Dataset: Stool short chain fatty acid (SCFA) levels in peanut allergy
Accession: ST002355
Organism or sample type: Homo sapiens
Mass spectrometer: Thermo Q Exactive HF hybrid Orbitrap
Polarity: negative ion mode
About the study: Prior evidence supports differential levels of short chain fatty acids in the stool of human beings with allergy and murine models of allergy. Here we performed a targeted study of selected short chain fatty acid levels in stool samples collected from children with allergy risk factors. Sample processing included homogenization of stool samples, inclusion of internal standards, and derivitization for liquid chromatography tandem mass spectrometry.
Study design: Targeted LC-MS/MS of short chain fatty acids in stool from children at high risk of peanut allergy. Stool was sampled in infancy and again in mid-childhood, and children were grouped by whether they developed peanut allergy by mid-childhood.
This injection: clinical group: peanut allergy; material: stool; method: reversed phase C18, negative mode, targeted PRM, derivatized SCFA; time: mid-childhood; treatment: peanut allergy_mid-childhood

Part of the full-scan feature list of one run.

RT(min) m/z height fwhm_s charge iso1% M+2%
6.90 294.954 1.4e4 35 - - -
6.90 323.030 1.3e4 4 - - -
6.91 494.002 3.2e4 3 - - -
6.91 415.986 2.9e4 3 - - -
6.91 461.178 2.8e4 4 - - -
6.91 236.999 2.3e4 5 - - -
6.91 455.123 2.2e4 2 - - -
6.91 190.947 1.8e4 5 - - -
6.91 301.121 3.4e4 4 - - -
6.91 251.015 2.4e4 3 - - -
6.91 211.092 2.2e4 5 - - -
6.91 251.148 2.2e4 4 - - -
6.91 287.033 2.0e4 4 - - -
6.91 388.012 2.0e4 3 - - -
6.91 306.997 1.6e4 7 - - -
6.91 355.004 1.3e4 5 - - -
6.91 153.687 1.2e4 4 - - -
6.92 301.919 2.5e4 67 - - -
6.92 272.981 2.0e4 3 - - -
6.92 409.101 1.4e4 3 - - -
6.92 373.119 1.3e4 3 - - -
6.92 224.999 3.3e4 4 - - -
6.92 285.001 2.5e4 13 - - -
6.92 279.955 2.3e4 67 - - -
6.92 317.007 2.1e4 78 - - -
6.92 299.016 2.0e4 6 - - -
6.92 218.988 1.8e4 23 - - -
6.92 287.016 1.8e4 4 - - -
6.93 275.094 3.4e4 5 - - -
6.93 178.993 2.5e4 80 - - -
6.93 241.892 2.4e4 67 - - -
6.93 257.025 2.2e4 3 - - -
6.93 161.893 1.7e4 3 - - -
6.93 210.073 1.6e4 2 - - -
6.93 396.892 1.2e4 5 - - -
6.93 199.899 2.6e4 2 - - -
6.93 234.052 2.0e4 11 - - -
6.93 199.002 1.2e4 3 - - -
6.93 154.927 1.1e4 3 - - -
6.94 420.983 3.0e4 4 - - -
